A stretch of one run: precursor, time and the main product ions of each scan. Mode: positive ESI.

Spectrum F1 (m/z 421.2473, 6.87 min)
121.0639  428
137.0953  392
146.9810  518
191.0692  419
201.1694  401
209.0765  464
221.0535  749
275.1589  437
300.9951  437
304.8401  392
315.1494  410
321.1413  999
355.1613  384
362.8922  526

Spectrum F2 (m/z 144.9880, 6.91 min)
103.9580  875
104.0128  396
105.9542  371
120.0782  289
121.9647  619
123.9617  999
131.9589  363
133.9603  198
134.9619  272

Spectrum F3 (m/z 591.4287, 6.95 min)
97.0974  688
137.1302  639
203.0965  639
210.0792  655
237.1078  754
290.2502  754
333.1324  885
372.1678  623
389.2618  688
407.2174  999
409.3972  868
444.8048  672
463.8219  852
498.7916  688

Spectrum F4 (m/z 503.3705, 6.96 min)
107.0480  530
163.1110  530
205.0895  493
233.0704  674
235.1259  782
236.0546  493
263.1239  999
277.1200  674
298.9025  734
371.1738  891
372.8629  506
388.9671  650
463.1959  518
466.8914  506

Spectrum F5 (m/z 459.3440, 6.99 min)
140.9155  584
149.0557  584
211.0989  584
265.0811  999
274.0970  646
298.9993  599
299.1541  646
333.1762  569
354.1533  630
372.1911  553
372.8980  584
397.4093  999
421.1594  630
457.2999  569

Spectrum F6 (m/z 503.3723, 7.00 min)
115.0761  999
137.1327  870
149.0946  796
177.1131  833
229.9153  777
234.1141  796
249.1106  888
277.1833  814
302.8732  814
306.8522  777
333.1798  888
341.0218  870
419.3315  870
451.4917  944

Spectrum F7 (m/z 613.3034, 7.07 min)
245.0779  95
287.3214  84
301.1387  321
302.0736  82
303.1504  97
308.1086  87
334.2706  82
335.1254  999
335.2199  144
336.1242  292
337.1102  101
337.2272  103
387.1054  82
437.1191  85

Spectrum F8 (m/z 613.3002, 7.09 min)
197.1445  254
205.1124  193
218.8874  184
220.9387  212
301.1394  353
333.2105  193
333.2439  207
334.2521  217
335.1212  999
335.1660  198
335.2139  207
393.3367  189
488.4751  245
611.3004  207

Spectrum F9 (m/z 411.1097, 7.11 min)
109.1026  300
139.0480  264
139.0738  248
147.0786  254
164.1191  264
186.0838  305
188.0684  259
229.1972  285
289.1286  280
301.1407  999
336.8952  290
339.1273  336
352.8729  316
371.1579  357

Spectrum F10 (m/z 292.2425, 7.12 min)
117.9655  684
137.0532  962
143.0878  796
160.1379  666
178.0730  833
181.0815  999
199.1222  574
215.8969  740
221.1516  647
244.9248  777
250.8914  740
251.0743  721
277.0802  574
290.2431  592

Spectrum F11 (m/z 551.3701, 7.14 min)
150.0902  365
165.1229  328
251.1218  372
257.1502  386
260.0789  321
275.1689  365
310.2257  386
320.9920  357
352.8770  343
453.1084  350
473.3217  328
487.3937  350
549.3372  350
549.3838  999

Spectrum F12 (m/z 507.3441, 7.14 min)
111.0467  899
114.0620  733
133.0864  733
181.0898  783
251.1250  882
278.1915  749
306.9845  799
327.8822  849
443.3578  999
445.2373  733
504.3039  733
505.1953  866
505.2874  799
505.3345  949

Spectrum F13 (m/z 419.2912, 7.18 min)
135.0038  345
156.0691  331
161.0942  309
203.1138  301
205.1241  382
207.0957  331
209.1171  514
221.0515  309
300.9126  272
302.9080  448
312.8045  272
316.9189  404
358.2856  279
417.2901  999

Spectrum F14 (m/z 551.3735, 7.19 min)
163.1393  879
243.1004  819
253.1068  839
266.1486  999
279.1953  839
291.2415  799
320.2297  799
328.2359  859
390.2683  899
397.1636  819
421.2741  859
437.2026  819
490.3031  859
549.2831  979

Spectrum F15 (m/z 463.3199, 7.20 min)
111.0804  532
130.1615  543
179.0627  673
211.1539  532
227.1263  576
299.3264  554
301.1473  597
301.2164  554
305.1706  586
337.1605  749
340.8050  576
377.2025  999
399.3361  619
459.9256  543

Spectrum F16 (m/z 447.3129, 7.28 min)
224.1483  729
261.1423  797
280.1901  580
295.1877  635
319.8163  742
323.7937  594
328.3833  891
384.1632  621
385.2629  567
403.3109  567
409.2643  594
417.2732  729
429.3038  824
445.2716  999

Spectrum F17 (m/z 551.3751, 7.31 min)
153.0480  814
264.3043  888
265.0977  833
276.2103  833
285.1217  814
291.2213  980
295.2088  759
297.2332  796
315.0651  906
320.1907  962
359.8056  888
386.8591  759
421.3151  814
486.8673  999

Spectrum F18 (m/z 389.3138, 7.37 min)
139.0787  630
147.0819  768
149.0252  999
172.0822  922
190.0911  722
193.0552  738
228.9264  569
277.1876  722
287.9323  784
289.1663  738
330.2363  799
334.8567  538
340.7965  692
387.2854  584

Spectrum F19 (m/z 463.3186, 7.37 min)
99.0785  882
182.0956  882
192.0941  764
219.0937  999
265.1362  960
287.2403  921
293.1703  862
294.1117  862
335.1772  784
382.0041  842
453.1891  784
460.3352  940
461.2538  999
461.3117  862

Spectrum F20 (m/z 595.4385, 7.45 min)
111.1139  85
199.1703  85
233.0586  92
291.1938  75
293.1398  78
307.1501  77
307.1835  72
309.2018  999
309.2537  123
310.2101  193
485.4275  83
542.3266  83
548.1638  87
593.3868  132

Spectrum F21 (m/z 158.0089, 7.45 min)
112.9911  297
114.9587  90
133.9766  999
134.9413  168
148.9440  232
156.0803  245

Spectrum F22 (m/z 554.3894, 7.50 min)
113.0567  661
131.0737  732
137.1327  957
216.9221  760
251.1235  717
280.8838  661
309.1822  647
324.2096  647
391.2557  802
450.2409  633
480.2975  647
515.3068  647
533.3342  633
551.3574  999

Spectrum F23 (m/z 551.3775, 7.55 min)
222.1117  799
235.1351  782
269.1992  782
277.1400  999
279.1981  733
292.8907  733
295.1534  966
349.1590  733
351.1814  716
398.3497  766
414.2682  733
436.3034  733
460.2579  866
549.3613  733

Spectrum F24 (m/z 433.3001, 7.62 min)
123.1203  745
171.0370  761
173.0131  666
180.1057  666
195.1378  761
236.9519  745
237.1419  650
261.1492  697
275.2055  999
345.8353  682
361.1696  793
361.8508  824
431.1932  729
431.2760  999

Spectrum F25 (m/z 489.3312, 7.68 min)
109.0694  768
113.0990  645
135.0037  722
220.9240  676
221.8806  676
289.1392  768
303.1502  661
314.7892  676
332.2721  661
387.3144  738
412.8438  999
419.2784  661
425.3190  707
487.3609  968

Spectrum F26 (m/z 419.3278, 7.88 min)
107.0481  681
123.0407  681
156.0714  681
165.1664  606
171.0134  726
177.1078  757
243.0846  666
263.1274  666
263.1985  681
347.2021  742
370.2162  681
417.2298  651
417.2575  999
417.3218  636

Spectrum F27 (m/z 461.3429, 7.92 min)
126.0975  874
149.1312  734
151.1407  812
211.1107  703
233.1104  780
235.1256  703
248.1380  999
249.9597  718
372.4526  796
388.3049  718
393.2150  765
443.2831  859
458.3394  921
459.3562  796

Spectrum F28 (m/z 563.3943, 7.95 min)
161.1398  914
163.1165  847
177.0895  796
204.9903  779
229.2009  863
243.2091  880
279.1588  965
333.2311  796
334.2419  830
355.2032  779
485.3798  847
555.4111  999
561.3214  965
561.3687  965

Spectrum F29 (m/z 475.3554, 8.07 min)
149.1044  450
169.1187  483
217.0335  461
274.1234  538
279.1851  483
293.1432  582
295.0751  483
310.9133  494
319.1843  472
321.2561  505
357.1711  571
361.2753  472
473.3266  944
473.3580  999

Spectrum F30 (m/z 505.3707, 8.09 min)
151.0671  786
167.0723  934
221.1489  819
248.1062  999
251.1211  917
279.1716  819
301.2127  917
361.2373  884
372.0028  901
377.8413  999
380.3447  803
390.2560  803
410.8362  966
473.4083  803

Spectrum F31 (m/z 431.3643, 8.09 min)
90.9799  716
122.0976  633
123.0429  783
125.0557  683
219.1408  999
247.1260  716
281.1037  650
315.3614  633
319.2187  633
320.1688  716
345.1616  683
374.2480  733
429.2277  650
429.2993  716

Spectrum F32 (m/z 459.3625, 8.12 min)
97.0230  932
111.1181  832
123.0408  749
137.0942  832
151.1137  716
173.1125  849
179.1053  766
196.0674  883
261.0943  716
267.0876  749
277.1403  783
279.1219  899
361.2442  832
457.3246  999

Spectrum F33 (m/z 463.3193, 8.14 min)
121.0992  479
149.0972  489
193.0838  561
208.0765  489
247.1701  510
249.1765  479
277.1327  551
303.1319  520
307.9028  489
335.1812  530
405.2509  520
461.2782  693
461.3110  581
461.3484  999

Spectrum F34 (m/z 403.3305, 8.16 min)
107.0851  544
109.0590  658
171.0420  531
175.1189  645
189.0005  544
191.1875  620
196.0506  531
287.1491  569
289.2102  582
291.2378  569
296.8829  645
335.1407  557
372.4252  607
401.3074  999

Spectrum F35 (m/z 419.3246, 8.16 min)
133.1025  999
161.1294  799
204.1104  817
207.0926  944
219.1408  799
242.0523  872
250.1545  872
322.2198  980
330.8550  890
335.0095  872
375.2113  817
377.2419  817
390.2482  817
417.1496  872

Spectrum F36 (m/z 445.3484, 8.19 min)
123.1113  641
132.0940  716
139.0786  790
151.0719  924
193.0827  656
214.9214  656
219.0670  835
263.1580  641
317.2480  999
379.1693  656
387.3164  641
390.2952  805
443.2068  760
443.2822  999

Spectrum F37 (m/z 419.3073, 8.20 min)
97.0288  811
146.0819  767
159.1172  637
161.0941  681
218.9406  666
267.1364  796
293.1330  970
321.1527  999
347.8108  796
350.2426  652
353.2026  710
357.2050  695
369.1372  681
417.2171  826

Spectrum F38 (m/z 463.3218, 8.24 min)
133.0705  554
138.0970  578
177.0841  530
189.1183  530
211.0961  590
249.1924  626
256.0887  542
325.1600  614
375.2809  939
401.1717  542
401.2793  698
461.2503  674
461.2967  999
461.3599  879

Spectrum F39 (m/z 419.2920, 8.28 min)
123.0850  879
147.1158  979
165.9451  879
174.9453  859
221.0751  999
262.8953  819
278.1852  879
281.1041  879
293.1542  899
389.1642  879
402.2249  799
403.3234  839
405.2403  959
417.3136  839

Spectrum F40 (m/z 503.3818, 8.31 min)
138.0712  931
147.0409  783
171.0291  648
193.0829  999
211.0931  648
219.1821  661
232.9006  743
240.9174  661
279.1951  648
291.2448  837
328.2465  648
500.3726  823
501.2754  999
501.3446  986

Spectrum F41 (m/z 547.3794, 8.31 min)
69.9791  715
121.1035  592
122.1505  579
151.1455  579
177.1608  604
305.1775  567
320.1548  567
347.0280  679
487.3775  592
493.3218  629
499.4145  604
501.3467  999
545.3323  777
545.4194  728

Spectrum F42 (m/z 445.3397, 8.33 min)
140.0377  698
152.9096  698
193.0217  682
204.9640  745
210.1077  682
248.8965  793
257.1721  825
278.1512  841
345.2461  777
379.1417  729
383.2360  793
387.2945  999
405.2072  793
443.3111  698

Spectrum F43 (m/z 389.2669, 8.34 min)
102.0541  662
107.0520  594
121.0287  513
145.0682  742
149.0190  999
159.1194  851
167.1029  635
261.1516  621
303.2259  702
322.9879  635
326.1685  567
386.2865  500
387.2226  716
387.2587  540

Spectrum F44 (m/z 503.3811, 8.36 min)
164.9182  263
166.0653  285
193.1214  257
247.1727  257
319.2186  303
332.2500  257
342.8652  274
413.2600  257
428.4937  274
431.3081  257
486.4227  268
501.3069  377
501.3545  400
501.3952  999

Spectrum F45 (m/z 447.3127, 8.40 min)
113.0651  652
202.0767  735
209.1025  610
223.1186  624
254.9813  624
279.0753  777
287.1492  708
375.1651  638
391.2082  694
401.1714  652
445.2179  735
445.2686  818
445.3073  915
445.3398  999

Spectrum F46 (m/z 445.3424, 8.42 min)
158.0469  299
164.0811  285
209.0708  326
223.0621  320
223.0889  292
241.0316  320
335.2465  326
348.0223  285
387.3073  387
399.2643  320
411.2762  299
430.3832  306
443.3094  571
445.3361  999

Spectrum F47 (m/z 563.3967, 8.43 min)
226.9510  412
294.1015  429
311.1976  456
319.2295  447
321.1598  394
372.6712  421
384.7164  570
395.1865  421
484.2879  403
561.3417  701
561.3783  745
561.4087  947
561.4561  456
563.4003  999

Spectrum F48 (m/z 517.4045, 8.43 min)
128.9517  565
144.1088  631
191.0610  618
235.0499  592
245.2305  618
247.0791  605
249.1137  697
277.2131  894
292.0945  618
325.2388  671
433.3199  592
485.3265  618
515.3713  697
515.4487  999

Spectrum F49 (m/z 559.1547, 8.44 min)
207.1069  425
209.0764  407
226.9431  453
233.1744  435
271.1195  444
275.1622  463
288.9204  574
298.8958  425
373.1052  472
416.3653  472
502.3941  416
556.3907  472
556.8461  425
557.4077  999

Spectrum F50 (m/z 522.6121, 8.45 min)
123.0804  745
137.0347  745
137.1395  999
139.1232  762
183.0690  948
201.1666  779
205.1609  965
230.1656  796
283.0826  762
319.0834  779
395.3484  813
520.2766  830
520.8375  982
520.9329  762

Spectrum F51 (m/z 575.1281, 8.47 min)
136.1184  763
137.1373  505
226.9433  505
273.1752  539
292.2102  505
364.2131  550
396.8659  629
402.2647  516
404.3711  516
409.3653  573
451.5171  696
527.3537  516
573.3738  999
573.4025  662

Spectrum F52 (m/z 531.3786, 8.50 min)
123.0365  765
149.0948  781
219.1291  749
226.9706  859
251.1728  874
295.1096  718
320.2280  734
335.1887  859
351.6934  828
430.1939  812
443.4006  734
469.3658  812
529.3450  765
529.3828  999

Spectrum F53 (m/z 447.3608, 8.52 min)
123.0784  500
123.1182  932
177.0895  610
193.0914  500
235.1264  500
253.1416  766
265.0685  588
277.1703  600
335.1703  744
372.1761  522
391.2834  855
405.3085  577
445.3166  999
445.3463  821

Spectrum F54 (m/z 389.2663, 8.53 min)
123.0409  661
141.0220  691
164.9237  569
177.0842  569
188.1152  676
205.0957  999
221.1492  661
327.2235  722
332.1782  645
343.1880  599
345.2657  599
348.2529  661
355.2669  676
387.2859  876

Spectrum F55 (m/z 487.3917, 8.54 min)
129.0941  728
137.0907  728
158.9666  614
189.0169  685
193.0856  657
198.1239  657
221.0809  728
268.1750  599
381.8640  756
431.3665  642
444.3532  657
453.2526  628
456.2789  785
485.3639  999

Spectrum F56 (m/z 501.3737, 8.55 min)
107.0852  372
158.9649  999
163.0680  348
181.1219  418
291.2300  557
359.0995  348
361.1958  364
363.2489  348
371.2893  356
379.2743  348
412.2738  387
457.2913  403
499.3252  488
499.3734  550

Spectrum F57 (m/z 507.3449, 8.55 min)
141.0006  240
155.8502  250
209.1169  234
214.9157  285
225.1269  234
333.2799  367
355.1952  234
391.2476  229
394.2335  255
447.3628  336
448.2579  234
487.3104  234
497.4015  336
505.3314  999

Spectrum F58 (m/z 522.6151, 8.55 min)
109.1006  788
123.0430  946
163.0781  876
179.1479  999
181.0845  806
207.1357  893
228.1682  788
249.1514  876
271.3197  771
323.2712  963
400.3666  858
446.2207  946
455.3143  788
520.4075  929

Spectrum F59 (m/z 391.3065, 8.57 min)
135.0431  453
153.0921  416
155.0339  453
188.9486  481
192.1465  472
231.1029  444
261.1329  555
272.7083  435
277.1337  435
287.1763  537
349.1967  472
387.2581  490
389.2434  999
389.2900  426

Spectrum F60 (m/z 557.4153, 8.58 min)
178.0733  535
229.0771  446
282.0123  437
288.9172  660
339.2892  482
359.2128  464
464.8601  455
472.4001  500
478.8329  437
487.4072  500
554.3087  624
555.4097  999
555.8695  437
557.4108  606

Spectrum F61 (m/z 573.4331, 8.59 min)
127.0760  307
191.0749  461
216.9193  307
221.1106  307
262.1053  349
291.1227  342
321.2028  356
349.1671  314
371.2283  314
396.2439  349
487.4012  468
508.3547  356
553.3676  517
571.4037  999

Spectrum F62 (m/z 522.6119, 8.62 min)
109.0964  729
199.1701  856
209.1122  808
226.9581  698
237.1109  698
278.1748  698
292.2474  777
307.1553  777
316.1889  698
367.1701  713
432.8887  808
468.7988  999
503.4073  713
519.4531  698

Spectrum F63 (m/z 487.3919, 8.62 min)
123.0397  772
135.0661  894
137.1372  859
158.9564  894
263.1208  789
275.0995  789
277.1831  999
297.1572  842
323.1672  842
340.1583  772
362.1835  912
399.3595  824
445.3674  824
470.1917  965

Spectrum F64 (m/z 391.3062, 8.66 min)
96.0236  162
134.0985  152
149.0256  373
186.8449  162
265.1489  138
279.1957  169
291.1511  176
303.1950  138
307.1622  159
331.2458  145
331.2748  149
334.1974  162
359.2613  145
389.2520  999

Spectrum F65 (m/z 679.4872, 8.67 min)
108.0842  999
135.0025  432
149.1479  423
175.9520  441
206.2055  459
208.1852  468
235.1168  414
273.9452  405
309.1642  414
339.2851  396
505.3157  396
524.8649  522
579.3162  414
677.9413  459

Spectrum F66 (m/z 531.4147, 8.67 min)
123.0446  721
123.1129  936
147.0407  607
149.0969  683
165.1048  594
219.1377  607
265.2169  620
334.1829  670
359.2123  620
402.2961  607
443.3892  948
464.3361  594
513.3004  695
529.4183  999

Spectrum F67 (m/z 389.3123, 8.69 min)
89.9047  764
151.1037  940
208.9296  842
235.0649  842
249.1763  881
253.1031  822
287.1253  744
303.2435  960
306.1723  764
317.2975  881
331.1300  764
331.1841  744
371.2237  999
387.2297  822

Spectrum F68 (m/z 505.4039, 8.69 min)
107.9642  351
121.1033  422
123.0418  359
158.9589  367
194.0921  429
261.1519  351
290.2127  437
321.1737  351
334.2884  828
444.3387  406
445.3664  375
446.2203  422
503.2991  523
503.3940  999

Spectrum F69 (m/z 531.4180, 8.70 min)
121.1033  246
158.9664  273
193.0910  284
209.0677  300
251.1217  246
265.1068  257
293.1360  295
351.1851  480
360.2995  251
386.2165  289
429.0872  262
515.3331  257
529.4335  371
531.4194  999

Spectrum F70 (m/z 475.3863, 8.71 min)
123.0915  190
126.0638  249
199.0775  181
225.0701  199
238.1388  335
265.1426  208
270.9951  185
291.1902  181
322.2020  217
330.1928  199
389.1559  176
405.2639  194
407.3501  203
473.3965  999

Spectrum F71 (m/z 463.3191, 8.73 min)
123.0789  999
124.9444  625
139.0363  693
153.0846  976
153.1018  579
177.1607  556
237.1109  613
295.2971  579
322.2590  579
335.7931  693
389.2696  568
443.3517  602
461.2787  852
461.3582  886

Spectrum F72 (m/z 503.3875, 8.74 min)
115.0760  368
122.0998  319
158.9890  418
193.0810  489
209.0822  319
235.1382  340
249.1544  361
261.1165  333
291.2375  333
321.1559  361
333.2766  333
391.1646  333
501.2348  333
501.3817  999

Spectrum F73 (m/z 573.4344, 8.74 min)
123.0826  692
233.1756  538
235.1290  527
260.8979  527
326.8666  538
368.2234  593
429.2935  560
463.2946  549
549.6601  659
570.2787  549
571.3691  736
571.3887  659
571.4308  856
573.4317  999

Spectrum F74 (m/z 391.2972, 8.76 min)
109.1026  422
129.0511  382
149.0213  999
151.1184  471
215.1141  439
235.1260  357
248.1375  398
249.0916  390
257.1453  341
277.1433  382
305.1772  382
373.2360  357
389.2481  739
389.3246  357

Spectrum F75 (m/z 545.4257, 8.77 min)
179.0732  403
193.0883  445
223.1006  395
237.1906  386
275.1259  462
309.2413  395
386.8544  386
417.3487  386
483.4382  428
528.4644  411
542.3098  688
543.3317  445
543.4100  504
545.4268  999

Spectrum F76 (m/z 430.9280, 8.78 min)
123.1181  313
207.2271  389
226.9508  404
247.1383  366
249.1040  328
255.1813  320
321.1914  320
333.2048  320
363.2409  343
371.1661  343
372.1753  336
429.2229  549
429.2959  999
429.3369  442

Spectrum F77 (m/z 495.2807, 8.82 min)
115.0802  346
125.0222  394
151.1453  433
158.9639  999
179.0598  401
205.0781  394
225.0789  425
249.1103  378
282.9050  425
395.2159  354
421.3590  472
427.2175  417
460.3860  394
485.0848  417

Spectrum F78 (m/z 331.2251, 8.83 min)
121.0639  536
123.0781  475
129.0330  414
151.0645  451
169.0150  999
199.1504  536
201.0367  426
212.2395  183
219.8690  170
272.1497  402
294.0704  487
327.1868  426

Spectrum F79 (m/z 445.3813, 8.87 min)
128.9541  803
137.1374  979
141.0503  940
155.0984  999
227.0333  862
235.1277  862
261.1394  822
275.6943  842
289.2545  842
305.2020  842
339.1757  901
357.2578  822
442.4535  822
443.3188  940

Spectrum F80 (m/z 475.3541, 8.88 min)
136.0511  407
167.0802  398
193.0885  416
193.1328  424
207.2389  486
224.9151  389
263.1244  416
306.8663  530
321.1778  416
360.8935  495
361.1672  442
417.2232  477
472.3830  504
473.3950  999

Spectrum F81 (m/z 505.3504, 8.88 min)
127.0715  401
164.9185  393
221.1077  418
226.9614  418
303.1124  426
331.2609  409
333.8961  434
417.3045  639
445.3287  409
458.2668  442
502.3502  516
502.4081  450
503.2828  573
503.3953  999

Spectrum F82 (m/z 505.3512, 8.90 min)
133.0681  311
205.0812  284
238.1112  298
267.1168  291
319.1876  304
323.1996  331
433.2659  291
443.2280  304
448.3085  351
462.1604  291
487.3640  318
502.4003  595
503.3205  496
503.4070  999

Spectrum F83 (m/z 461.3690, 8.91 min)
153.0502  648
171.0186  581
175.1084  594
191.1903  689
193.0863  594
207.0955  594
216.1137  797
237.0742  608
295.1639  621
331.1339  662
357.2312  635
459.3251  824
459.3702  999
459.4319  621

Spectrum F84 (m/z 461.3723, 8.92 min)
123.0807  458
156.0716  385
167.0752  367
176.1109  394
177.1266  367
234.0687  458
241.0783  431
251.1317  467
277.1340  504
305.2509  440
364.2401  449
375.2245  422
459.2476  467
459.3381  999

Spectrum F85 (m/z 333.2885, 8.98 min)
132.9877  166
137.0603  481
166.9899  157
180.0920  351
197.0411  259
228.7366  130
241.9903  305
257.1182  250
263.0401  351
277.1036  278
277.1433  370
280.1734  139
317.1381  370
331.2066  999

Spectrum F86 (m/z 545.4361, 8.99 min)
123.0407  455
135.0013  293
135.0476  293
137.0557  311
199.1168  293
211.9643  305
212.1295  275
226.9431  305
531.3876  317
543.3260  377
543.3842  449
543.4323  999
543.5273  407
545.4443  413

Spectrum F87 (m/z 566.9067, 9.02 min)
64.8968  262
129.0738  268
137.1024  335
226.9530  999
227.9699  273
263.1114  307
322.2450  262
362.9226  424
389.2503  301
547.4790  346
563.3380  285
564.3745  725
564.4272  307
565.3856  519

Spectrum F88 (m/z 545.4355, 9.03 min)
109.0674  337
109.1014  237
167.1419  237
177.0893  237
199.0776  294
220.1261  268
231.0907  321
233.1072  242
249.1075  252
263.1243  300
447.4662  310
483.4211  268
529.4673  258
543.4279  999

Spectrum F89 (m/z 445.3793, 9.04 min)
109.1360  579
119.0881  723
161.1295  591
251.1315  591
253.2143  565
260.1817  552
273.1653  618
317.1809  999
333.1944  579
333.2525  539
346.2090  579
387.2150  591
443.3189  644
443.3361  894

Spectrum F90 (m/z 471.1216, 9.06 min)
123.1159  473
151.1504  428
172.1208  384
204.9160  696
226.9523  384
246.9541  482
275.1558  393
282.0390  384
318.9486  446
359.2203  384
405.1880  375
468.7820  375
469.2807  669
469.3602  999

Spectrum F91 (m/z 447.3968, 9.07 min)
155.1306  331
158.9648  297
173.1310  297
207.1214  351
217.1127  344
226.9463  338
303.2444  344
324.2203  324
333.1145  304
363.1580  311
367.2544  317
444.3687  466
445.2393  466
445.3609  999

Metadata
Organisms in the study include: Acropora, Porites
Acquired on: maXis
Run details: transect sample: E; method: maXis qTOF positive mode; extract: 70% methanol; setting: Starbuck island; material: coral or algae tissue disc
Project: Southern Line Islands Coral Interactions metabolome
